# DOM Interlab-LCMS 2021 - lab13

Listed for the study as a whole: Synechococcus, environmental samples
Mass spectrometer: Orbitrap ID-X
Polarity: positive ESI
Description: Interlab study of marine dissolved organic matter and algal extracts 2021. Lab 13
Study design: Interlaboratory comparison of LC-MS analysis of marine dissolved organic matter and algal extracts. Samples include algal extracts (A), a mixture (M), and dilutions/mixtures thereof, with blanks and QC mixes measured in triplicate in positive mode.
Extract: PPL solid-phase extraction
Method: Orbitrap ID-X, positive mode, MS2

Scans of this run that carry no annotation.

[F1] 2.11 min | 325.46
peak	Mass	height [%]
1	75.10	6
2	84.13	47
3	93.13	11
4	119.17	9
5	123.17	25
6	136.21	77
7	144.21	33
8	147.19	17
9	165.22	100
10	173.55	10
11	182.26	85
12	202.29	10
13	262.37	10
14	284.58	7
15	307.43	19
16	308.42	21
17	325.46	58
18	325.50	58
19	325.54	10
20	325.62	8

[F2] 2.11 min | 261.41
peak	Mass	height [%]
1	55.11	5
2	61.07	11
3	71.12	3
4	72.15	100
5	84.13	68
6	95.18	28
7	116.19	8
8	118.20	68
9	119.20	3
10	144.21	35
11	156.26	6
12	184.28	11
13	198.31	15
14	243.35	6
15	244.36	19
16	261.38	17
17	261.41	46

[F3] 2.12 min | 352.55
peak	Mass	height [%]
1	84.13	7
2	85.11	9
3	88.16	18
4	97.12	3
5	101.16	7
6	118.20	7
7	142.23	10
8	144.24	15
9	160.26	100
10	172.10	4
11	173.54	13
12	174.29	13
13	253.82	4
14	320.49	33
15	335.46	19
16	352.45	9
17	352.49	19
18	352.53	54
19	352.54	25
20	352.56	47

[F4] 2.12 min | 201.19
peak	Mass	height [%]
1	57.00	6
2	57.09	7
3	81.15	13
4	86.15	10
5	95.18	14
6	105.17	6
7	114.08	24
8	115.06	7
9	115.24	69
10	116.09	42
11	119.20	6
12	123.20	23
13	132.10	100
14	150.13	22
15	151.22	13
16	156.13	9
17	160.13	34
18	178.13	6
19	178.16	9
20	201.30	6
21	201.35	6
22	201.36	22

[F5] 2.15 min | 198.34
peak	Mass	height [%]
1	71.13	7
2	84.16	13
3	113.09	5
4	116.08	12
5	124.20	5
6	134.11	7
7	138.23	3
8	138.26	28
9	155.20	11
10	166.23	14
11	173.54	12
12	175.16	4
13	180.32	5
14	185.24	42
15	198.22	6
16	198.24	14
17	198.26	13
18	198.28	9
19	198.30	11
20	198.31	8
21	198.35	100
22	198.38	5

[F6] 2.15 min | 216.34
peak	Mass	height [%]
1	55.11	11
2	83.13	11
3	92.99	10
4	124.20	12
5	129.18	10
6	134.06	17
7	142.23	11
8	146.84	7
9	146.85	8
10	152.09	25
11	154.28	17
12	156.22	9
13	170.25	8
14	175.15	12
15	188.26	33
16	198.27	14
17	198.35	8
18	216.30	19
19	216.32	20
20	216.34	100
21	216.35	57
22	216.37	18

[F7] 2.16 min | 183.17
peak	Mass	height [%]
1	57.00	14
2	73.01	21
3	81.15	3
4	91.04	12
5	95.18	4
6	114.08	100
7	119.09	8
8	123.20	8
9	132.11	58
10	142.10	12
11	155.14	8
12	160.13	19
13	183.28	4
14	183.33	3

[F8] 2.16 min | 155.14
peak	Mass	height [%]
1	55.11	4
2	67.12	7
3	73.01	83
4	73.15	5
5	81.15	6
6	91.04	62
7	95.14	14
8	95.18	3
9	109.07	9
10	109.17	4
11	114.08	100
12	114.20	8
13	127.20	4
14	132.11	23
15	137.20	8
16	155.22	14
17	155.26	3
18	155.31	7

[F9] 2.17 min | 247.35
peak	Mass	height [%]
1	55.07	4
2	72.00	3
3	124.16	3
4	129.20	9
5	141.21	9
6	143.19	10
7	155.24	22
8	157.22	46
9	173.27	9
10	174.25	17
11	183.26	10
12	185.24	13
13	197.13	3
14	201.29	60
15	201.30	16
16	225.15	16
17	229.31	11
18	229.32	74
19	247.34	84
20	247.35	100
21	247.39	33
22	247.43	28

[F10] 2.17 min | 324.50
peak	Mass	height [%]
1	59.11	5
2	81.11	2
3	84.13	18
4	85.11	2
5	115.19	10
6	119.17	7
7	123.17	8
8	127.16	2
9	136.17	2
10	136.21	36
11	144.21	12
12	147.19	7
13	165.22	46
14	173.54	5
15	182.26	51
16	192.33	14
17	202.29	6
18	307.43	10
19	308.42	10
20	324.47	9
21	324.50	100
22	324.54	21

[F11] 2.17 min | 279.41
peak	Mass	height [%]
1	57.13	4
2	69.10	2
3	81.15	2
4	99.14	2
5	119.13	4
6	149.17	23
7	173.25	2
8	201.25	10
9	201.30	2
10	205.30	3
11	219.27	35
12	220.28	2
13	229.32	2
14	233.36	2
15	234.34	2
16	247.35	4
17	261.38	11
18	262.37	3
19	279.37	100
20	279.41	50
21	279.45	10
22	279.49	3

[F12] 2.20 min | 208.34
peak	Mass	height [%]
1	85.04	25
2	103.07	5
3	106.17	2
4	121.10	3
5	121.21	9
6	126.11	3
7	144.14	6
8	148.22	2
9	165.24	2
10	166.25	4
11	167.15	2
12	167.25	2
13	173.54	2
14	173.55	2
15	175.16	1
16	190.27	1
17	190.31	4
18	208.22	3
19	208.30	6
20	208.31	2
21	208.34	100
22	208.38	12

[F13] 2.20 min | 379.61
peak	Mass	height [%]
1	71.16	6
2	105.14	6
3	173.54	6
4	188.31	7
5	204.28	4
6	232.31	85
7	233.31	15
8	250.33	100
9	251.34	14
10	379.53	13
11	379.56	13

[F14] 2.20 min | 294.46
peak	Mass	height [%]
1	85.11	1
2	90.00	1
3	101.16	5
4	132.10	3
5	146.84	1
6	169.22	4
7	173.55	2
8	194.12	1
9	203.28	2
10	220.35	3
11	234.34	2
12	235.34	3
13	245.33	2
14	263.36	4
15	276.40	2
16	276.43	3
17	277.39	9
18	294.39	3
19	294.41	2
20	294.42	14
21	294.46	100
22	294.50	25

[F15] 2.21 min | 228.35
peak	Mass	height [%]
1	80.13	29
2	81.15	10
3	88.13	20
4	95.18	22
5	119.09	4
6	120.09	10
7	122.22	60
8	123.20	8
9	126.14	5
10	126.18	21
11	150.24	18
12	164.10	4
13	164.13	4
14	168.27	100
15	173.54	10
16	182.13	4
17	182.30	9
18	228.33	21
19	228.35	93
20	228.39	17
21	228.40	9
22	228.46	13

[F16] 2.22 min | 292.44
peak	Mass	height [%]
1	69.10	1
2	85.11	1
3	133.16	1
4	150.21	2
5	162.25	2
6	173.55	2
7	206.29	2
8	216.35	11
9	228.18	1
10	232.36	1
11	233.31	2
12	246.36	2
13	248.41	3
14	251.30	3
15	260.39	9
16	264.38	2
17	274.38	3
18	274.42	4
19	292.41	16
20	292.44	100
21	292.48	21

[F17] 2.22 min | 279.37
peak	Mass	height [%]
1	57.13	4
2	69.10	3
3	87.13	3
4	105.17	2
5	111.15	2
6	119.13	3
7	149.17	22
8	172.09	1
9	173.25	2
10	173.55	3
11	201.25	11
12	201.30	3
13	205.30	3
14	219.27	33
15	219.33	2
16	233.36	2
17	247.35	2
18	261.38	18
19	279.37	100
20	279.41	70
21	279.45	10
22	279.49	3

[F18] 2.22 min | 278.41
peak	Mass	height [%]
1	85.11	4
2	149.17	5
3	151.21	6
4	166.25	12
5	170.10	2
6	173.54	3
7	201.25	7
8	204.30	3
9	214.13	4
10	214.32	3
11	218.33	3
12	219.27	20
13	232.33	4
14	246.36	7
15	246.38	4
16	250.35	3
17	260.39	6
18	261.38	6
19	278.38	8
20	278.41	100
21	278.45	70
22	278.49	27

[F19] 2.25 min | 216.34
peak	Mass	height [%]
1	70.13	11
2	81.11	5
3	85.15	10
4	96.18	6
5	97.16	8
6	98.16	100
7	113.17	30
8	124.20	24
9	125.18	24
10	140.21	53
11	142.23	19
12	152.09	5
13	156.26	36
14	166.25	15
15	172.27	16
16	184.28	19
17	216.34	42
18	216.35	8

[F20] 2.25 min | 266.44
peak	Mass	height [%]
1	124.20	6
2	127.16	2
3	131.11	2
4	136.21	8
5	149.14	1
6	173.54	5
7	179.26	4
8	203.20	3
9	205.34	5
10	206.32	4
11	207.32	5
12	226.24	3
13	231.34	10
14	234.27	2
15	234.34	4
16	248.37	6
17	248.41	6
18	249.37	9
19	266.37	7
20	266.40	42
21	266.44	100
22	266.48	14

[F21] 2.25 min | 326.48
peak	Mass	height [%]
1	59.11	8
2	70.13	5
3	99.08	33
4	121.18	6
5	146.85	5
6	152.22	7
7	153.22	5
8	167.26	5
9	168.27	12
10	175.17	7
11	182.26	5
12	183.28	8
13	233.27	15
14	251.30	10
15	263.14	9
16	308.45	5
17	308.49	7
18	309.42	6
19	326.45	8
20	326.48	100
21	326.52	75
22	326.56	11

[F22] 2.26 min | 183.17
peak	Mass	height [%]
1	57.00	14
2	67.12	6
3	73.01	21
4	79.13	5
5	81.15	15
6	87.11	37
7	91.04	12
8	93.16	14
9	95.14	4
10	95.18	10
11	101.14	12
12	107.19	4
13	113.15	4
14	114.08	100
15	119.09	9
16	123.20	8
17	127.18	57
18	132.11	60
19	142.10	12
20	155.14	7
21	160.13	19
22	183.30	94

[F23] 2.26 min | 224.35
peak	Mass	height [%]
1	57.00	9
2	58.12	5
3	73.01	7
4	79.13	6
5	91.04	4
6	91.14	3
7	93.16	17
8	98.07	8
9	114.08	100
10	121.18	7
11	132.11	17
12	142.10	53
13	156.13	4
14	160.13	24
15	165.22	11
16	224.35	34
17	224.39	23

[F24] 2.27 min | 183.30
peak	Mass	height [%]
1	57.00	12
2	67.12	8
3	69.14	4
4	73.01	19
5	79.13	5
6	81.15	18
7	87.11	38
8	91.04	13
9	91.14	4
10	93.16	17
11	95.18	8
12	101.14	13
13	107.19	4
14	114.08	89
15	119.09	6
16	123.20	8
17	127.18	67
18	132.11	56
19	142.10	10
20	155.14	6
21	160.13	14
22	183.30	100

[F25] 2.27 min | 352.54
peak	Mass	height [%]
1	69.10	5
2	85.11	20
3	86.18	9
4	87.13	10
5	88.16	29
6	98.16	10
7	117.17	10
8	127.17	6
9	139.18	4
10	142.23	10
11	160.26	100
12	173.54	20
13	174.28	60
14	201.25	4
15	320.49	20
16	335.46	23
17	352.49	13
18	352.50	10
19	352.52	87
20	352.54	33
21	352.56	36

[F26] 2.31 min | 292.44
peak	Mass	height [%]
1	89.15	1
2	124.16	1
3	139.18	1
4	149.17	1
5	173.54	2
6	180.25	1
7	182.26	1
8	190.27	1
9	216.35	11
10	233.31	1
11	248.41	3
12	251.30	2
13	251.34	1
14	260.39	8
15	274.38	1
16	274.42	4
17	275.41	1
18	292.41	10
19	292.44	100
20	292.48	14

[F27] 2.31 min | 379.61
peak	Mass	height [%]
1	71.16	6
2	105.14	5
3	173.54	7
4	188.31	6
5	204.28	4
6	232.31	89
7	233.31	11
8	250.33	100
9	251.34	19
10	361.50	5
11	379.53	11
12	379.57	11

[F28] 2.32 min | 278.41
peak	Mass	height [%]
1	85.11	2
2	128.20	3
3	149.17	2
4	151.21	4
5	166.25	11
6	170.10	3
7	190.27	3
8	196.29	3
9	201.25	6
10	214.13	3
11	219.27	18
12	228.35	3
13	237.36	3
14	246.36	4
15	246.38	3
16	260.39	3
17	260.42	3
18	261.38	5
19	278.38	6
20	278.41	100
21	278.45	54
22	278.49	21

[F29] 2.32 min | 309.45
peak	Mass	height [%]
1	59.11	42
2	85.11	3
3	117.21	6
4	124.20	8
5	126.15	27
6	142.23	10
7	173.54	6
8	184.28	20
9	207.32	6
10	210.29	9
11	223.26	10
12	263.37	6
13	291.39	16
14	291.42	15
15	292.41	6
16	309.38	3
17	309.42	29
18	309.45	100
19	309.49	31
20	309.53	7

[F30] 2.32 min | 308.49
peak	Mass	height [%]
1	59.11	7
2	95.14	3
3	124.20	5
4	126.15	17
5	137.20	4
6	142.23	6
7	173.55	4
8	180.21	2
9	184.28	17
10	210.29	6
11	223.26	8
12	245.13	2
13	248.29	3
14	249.37	4
15	263.37	4
16	291.39	12
17	291.42	10
18	308.38	14
19	308.41	8
20	308.45	33
21	308.49	100
22	308.53	20

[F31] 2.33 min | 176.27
peak	Mass	height [%]
1	84.13	18
2	88.16	4
3	97.10	4
4	98.16	9
5	102.16	100
6	107.10	8
7	116.19	10
8	125.13	8
9	130.19	12
10	130.22	32
11	148.22	5
12	157.10	4
13	158.16	6
14	158.22	10
15	158.25	5
16	173.54	7
17	176.25	17
18	176.27	26
19	176.28	35
20	176.29	9
21	176.32	12

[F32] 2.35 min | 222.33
peak	Mass	height [%]
1	58.12	6
2	91.14	6
3	112.08	9
4	119.17	5
5	130.11	5
6	135.18	5
7	147.21	41
8	148.22	8
9	158.13	6
10	161.24	23
11	176.28	100
12	178.30	6
13	180.23	10
14	181.30	4
15	189.27	7
16	204.30	89
17	204.34	4
18	208.25	10
19	222.28	5
20	222.33	90
21	222.37	21
22	222.41	21

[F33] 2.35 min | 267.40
peak	Mass	height [%]
1	55.11	4
2	95.18	5
3	136.21	21
4	173.54	6
5	179.26	39
6	188.28	11
7	189.25	3
8	203.32	15
9	205.34	29
10	207.32	3
11	217.11	4
12	222.33	5
13	231.34	75
14	249.37	42
15	250.36	4
16	267.40	100
17	267.44	25

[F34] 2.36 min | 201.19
peak	Mass	height [%]
1	55.11	8
2	67.12	8
3	79.13	7
4	81.15	14
5	85.11	9
6	95.18	18
7	105.17	8
8	114.08	24
9	115.06	7
10	116.09	35
11	123.20	25
12	132.11	100
13	138.10	8
14	141.19	10
15	142.10	8
16	150.13	18
17	151.23	17
18	155.22	7
19	156.13	9
20	160.13	33
21	178.16	8
22	201.35	7

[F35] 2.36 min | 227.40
peak	Mass	height [%]
1	69.14	7
2	79.13	4
3	96.18	28
4	97.16	1
5	113.22	6
6	114.20	24
7	115.19	1
8	209.37	21
9	227.40	100

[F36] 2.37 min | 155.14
peak	Mass	height [%]
1	55.11	6
2	67.12	8
3	73.01	100
4	73.15	8
5	81.15	9
6	91.04	92
7	95.11	4
8	95.14	11
9	95.18	5
10	109.07	24
11	109.17	6
12	109.21	5
13	114.08	100
14	114.20	15
15	123.13	7
16	127.20	6
17	132.11	62
18	155.14	7
19	155.21	10
20	155.22	6
21	155.26	6
22	155.31	23

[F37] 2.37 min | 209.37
peak	Mass	height [%]
1	59.11	8
2	69.10	5
3	69.14	27
4	79.13	13
5	85.04	14
6	89.03	4
7	96.18	100
8	107.19	10
9	113.22	23
10	124.10	5
11	127.10	7
12	149.24	9
13	154.20	12
14	167.25	34
15	173.54	12
16	191.31	14
17	192.29	8
18	209.30	32
19	209.34	58
20	209.35	11
21	209.36	11
22	209.37	71

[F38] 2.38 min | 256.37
peak	Mass	height [%]
1	70.13	9
2	72.15	10
3	127.16	3
4	128.20	15
5	146.84	3
6	146.85	5
7	146.86	3
8	175.27	5
9	182.30	11
10	185.35	26
11	196.29	10
12	196.33	6
13	209.27	11
14	212.27	3
15	238.34	5
16	238.38	5
17	256.35	16
18	256.37	100
19	256.41	37
20	256.44	22
21	256.49	26
22	256.52	28

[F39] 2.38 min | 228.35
peak	Mass	height [%]
1	69.14	5
2	70.14	3
3	96.18	15
4	97.18	14
5	113.22	3
6	114.20	13
7	114.22	3
8	115.09	1
9	115.21	12
10	120.09	2
11	122.22	3
12	126.14	1
13	168.27	5
14	173.54	3
15	182.13	1
16	210.38	20
17	228.26	1
18	228.33	3
19	228.35	5
20	228.39	3
21	228.41	100

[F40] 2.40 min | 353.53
peak	Mass	height [%]
1	167.25	7
2	184.29	10
3	194.29	2
4	195.27	3
5	212.31	13
6	290.44	4
7	296.45	3
8	307.48	14
9	308.47	5
10	308.49	2
11	325.51	38
12	326.51	5
13	335.50	6
14	353.48	2
15	353.53	100
16	353.55	2

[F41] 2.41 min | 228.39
peak	Mass	height [%]
1	69.14	5
2	70.14	3
3	79.13	2
4	80.14	2
5	96.18	15
6	97.18	15
7	113.22	3
8	114.20	12
9	114.22	3
10	115.21	12
11	120.09	1
12	126.14	1
13	164.10	1
14	164.13	1
15	168.27	2
16	210.38	19
17	228.26	1
18	228.33	3
19	228.35	3
20	228.40	100
21	228.46	3

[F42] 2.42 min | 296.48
peak	Mass	height [%]
1	69.10	4
2	85.11	2
3	97.12	14
4	99.14	4
5	109.14	3
6	124.23	5
7	127.16	11
8	161.26	3
9	180.32	3
10	187.25	21
11	219.30	5
12	228.35	4
13	233.15	2
14	236.36	3
15	278.45	4
16	279.41	3
17	296.40	4
18	296.43	3
19	296.44	13
20	296.46	3
21	296.48	100
22	296.52	6

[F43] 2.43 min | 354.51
peak	Mass	height [%]
1	85.11	1
2	87.13	3
3	173.54	3
4	173.55	4
5	184.29	6
6	185.29	3
7	193.07	1
8	212.31	4
9	213.32	7
10	234.28	1
11	308.48	11
12	309.21	2
13	309.47	3
14	326.51	30
15	336.51	4
16	337.47	6
17	338.46	3
18	354.47	4
19	354.54	100
20	354.58	10

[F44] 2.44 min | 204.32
peak	Mass	height [%]
1	55.07	4
2	55.99	3
3	70.13	34
4	81.15	23
5	85.11	6
6	88.16	19
7	109.17	21
8	112.19	17
9	115.09	3
10	115.15	11
11	126.22	100
12	129.22	21
13	141.23	46
14	154.24	64
15	158.27	16
16	169.25	35
17	186.24	7
18	187.28	27
19	204.27	18
20	204.30	21
21	204.33	48
22	204.34	65

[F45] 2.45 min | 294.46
peak	Mass	height [%]
1	69.10	2
2	70.13	4
3	85.11	2
4	120.20	7
5	124.20	3
6	132.10	3
7	139.18	2
8	173.54	7
9	212.15	2
10	230.18	2
11	235.34	3
12	249.37	3
13	253.37	5
14	263.36	5
15	276.40	4
16	276.42	3
17	276.43	3
18	277.39	6
19	294.42	19
20	294.44	20
21	294.46	100
22	294.50	32

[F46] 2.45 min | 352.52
peak	Mass	height [%]
1	167.25	14
2	173.54	6
3	174.28	11
4	184.29	25
5	195.27	6
6	212.31	32
7	240.34	5
8	290.44	5
9	296.45	7
10	307.48	35
11	308.47	10
12	325.51	100
13	335.46	6
14	335.50	14
15	352.53	19
16	352.56	18

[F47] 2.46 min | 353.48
peak	Mass	height [%]
1	167.25	6
2	184.29	9
3	194.28	2
4	195.27	2
5	212.31	11
6	222.31	2
7	240.34	2
8	290.44	3
9	296.45	2
10	307.48	15
11	308.47	4
12	325.51	36
13	326.51	3
14	335.50	6
15	353.48	2
16	353.53	100

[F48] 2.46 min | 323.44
peak	Mass	height [%]
1	106.86	4
2	127.17	11
3	155.19	4
4	173.55	8
5	206.29	7
6	233.36	7
7	260.15	4
8	261.38	8
9	271.96	4
10	273.36	10
11	273.39	7
12	274.34	11
13	278.38	11
14	291.39	18
15	291.42	7
16	292.37	11
17	305.42	17
18	305.45	20
19	309.41	7
20	323.44	97
21	323.48	100
22	323.52	24

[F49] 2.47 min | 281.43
peak	Mass	height [%]
1	81.15	3
2	95.18	4
3	97.16	3
4	109.21	3
5	124.20	6
6	136.20	10
7	142.19	4
8	162.20	7
9	165.24	4
10	173.54	8
11	232.29	2
12	245.37	23
13	263.36	4
14	263.40	20
15	264.38	6
16	281.39	9
17	281.43	100
18	281.47	10

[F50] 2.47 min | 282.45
peak	Mass	height [%]
1	58.12	4
2	81.15	3
3	155.13	2
4	157.15	6
5	173.54	3
6	190.31	3
7	198.22	4
8	208.34	5
9	219.21	5
10	222.33	3
11	222.37	2
12	232.13	2
13	242.25	10
14	246.38	4
15	250.35	3
16	264.38	5
17	264.42	5
18	265.38	5
19	282.41	11
20	282.45	100
21	282.49	19
22	282.50	6

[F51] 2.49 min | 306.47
peak	Mass	height [%]
1	72.12	2
2	72.92	1
3	85.11	2
4	87.13	3
5	130.21	3
6	137.20	8
7	172.19	1
8	173.54	4
9	227.12	2
10	229.32	3
11	247.35	2
12	274.40	3
13	275.38	3
14	288.45	3
15	288.48	3
16	289.40	6
17	295.70	1
18	306.44	21
19	306.45	3
20	306.47	100
21	306.51	28

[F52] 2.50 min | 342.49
peak	Mass	height [%]
1	70.13	6
2	84.16	6
3	87.13	14
4	97.12	7
5	101.16	8
6	105.14	7
7	115.15	5
8	146.84	5
9	146.85	5
10	146.85	6
11	163.24	22
12	173.55	7
13	205.29	6
14	219.28	6
15	324.43	7
16	324.50	7
17	325.46	10
18	326.45	6
19	342.46	7
20	342.49	16
21	342.53	100
22	342.57	19

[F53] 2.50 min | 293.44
peak	Mass	height [%]
1	57.02	1
2	86.18	5
3	88.13	9
4	108.19	3
5	135.23	2
6	136.21	4
7	144.21	5
8	149.17	1
9	154.24	3
10	163.20	2
11	180.25	18
12	229.38	5
13	261.38	2
14	263.40	3
15	266.28	1
16	275.41	10
17	276.40	2
18	293.40	7
19	293.44	100
20	293.48	8

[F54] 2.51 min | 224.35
peak	Mass	height [%]
1	57.00	9
2	58.12	5
3	60.14	3
4	73.01	6
5	79.13	8
6	91.04	4
7	91.14	4
8	93.16	21
9	98.07	9
10	114.08	100
11	121.18	9
12	132.11	19
13	142.10	58
14	156.13	3
15	160.13	22
16	165.22	15
17	206.32	5
18	224.35	43
19	224.36	6
20	224.39	17

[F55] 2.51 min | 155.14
peak	Mass	height [%]
1	55.07	5
2	55.11	6
3	67.12	15
4	71.12	6
5	73.01	81
6	73.15	8
7	79.13	11
8	81.15	61
9	83.13	8
10	85.15	27
11	91.04	76
12	95.14	41
13	97.16	6
14	99.14	6
15	109.07	16
16	109.17	42
17	114.08	79
18	114.20	15
19	127.20	100
20	132.10	51
21	155.22	14
22	155.31	26

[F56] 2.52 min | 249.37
peak	Mass	height [%]
1	105.14	2
2	120.20	3
3	127.16	2
4	139.18	1
5	163.25	2
6	168.13	1
7	173.55	4
8	185.20	1
9	188.28	3
10	189.29	5
11	203.32	5
12	204.28	2
13	209.15	1
14	216.30	2
15	217.31	2
16	231.34	12
17	231.38	19
18	232.31	5
19	249.32	3
20	249.33	5
21	249.37	100
22	249.41	13

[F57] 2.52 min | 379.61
peak	Mass	height [%]
1	71.16	6
2	105.14	5
3	188.31	7
4	204.28	4
5	232.31	84
6	233.31	14
7	250.33	100
8	251.34	18
9	361.50	4
10	379.53	13
11	379.57	11

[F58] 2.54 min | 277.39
peak	Mass	height [%]
1	69.10	9
2	93.16	8
3	126.19	17
4	161.21	23
5	164.05	11
6	170.10	11
7	173.54	29
8	173.55	10
9	191.30	8
10	192.07	18
11	214.13	25
12	217.31	11
13	231.34	11
14	232.16	13
15	245.33	12
16	254.13	27
17	259.36	22
18	260.39	8
19	277.36	8
20	277.39	99
21	277.43	100
22	277.47	13

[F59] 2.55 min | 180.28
peak	Mass	height [%]
1	57.02	24
2	73.01	6
3	114.08	21
4	117.09	9
5	120.20	98
6	134.23	13
7	135.23	8
8	136.21	9
9	146.85	6
10	148.22	9
11	152.22	8
12	152.26	8
13	162.22	9
14	162.25	12
15	162.29	10
16	163.25	78
17	166.21	21
18	173.55	9
19	180.24	26
20	180.28	100
21	180.29	54
22	180.32	33

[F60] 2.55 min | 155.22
peak	Mass	height [%]
1	55.07	4
2	67.12	7
3	71.12	3
4	73.01	18
5	79.13	10
6	81.15	51
7	83.13	7
8	85.15	26
9	91.04	15
10	95.14	33
11	109.17	40
12	114.08	18
13	114.20	3
14	127.20	100
15	132.11	12
16	155.22	12
17	155.31	4

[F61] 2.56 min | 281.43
peak	Mass	height [%]
1	95.18	4
2	124.20	6
3	136.20	3
4	173.54	4
5	176.28	7
6	193.29	8
7	194.31	3
8	208.34	3
9	219.37	6
10	245.37	28
11	263.36	4
12	263.40	25
13	264.38	4
14	281.39	9
15	281.43	100
16	281.47	11

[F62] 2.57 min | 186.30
peak	Mass	height [%]
1	55.11	12
2	58.09	8
3	69.10	4
4	69.14	8
5	81.15	9
6	85.15	27
7	93.16	18
8	109.17	8
9	111.19	67
10	113.17	13
11	126.18	7
12	126.22	12
13	137.20	24
14	155.22	14
15	168.19	43
16	168.27	86
17	186.22	4
18	186.30	100
19	186.33	7
20	186.41	9

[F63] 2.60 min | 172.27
peak	Mass	height [%]
1	60.10	21
2	67.12	12
3	70.13	14
4	71.12	12
5	72.00	21
6	74.10	12
7	74.13	11
8	84.16	14
9	90.03	30
10	95.14	11
11	108.06	53
12	112.19	30
13	113.17	14
14	126.09	28
15	130.22	56
16	131.10	100
17	149.12	59
18	154.24	11
19	172.27	49
20	172.28	10
21	172.30	11
22	172.34	14
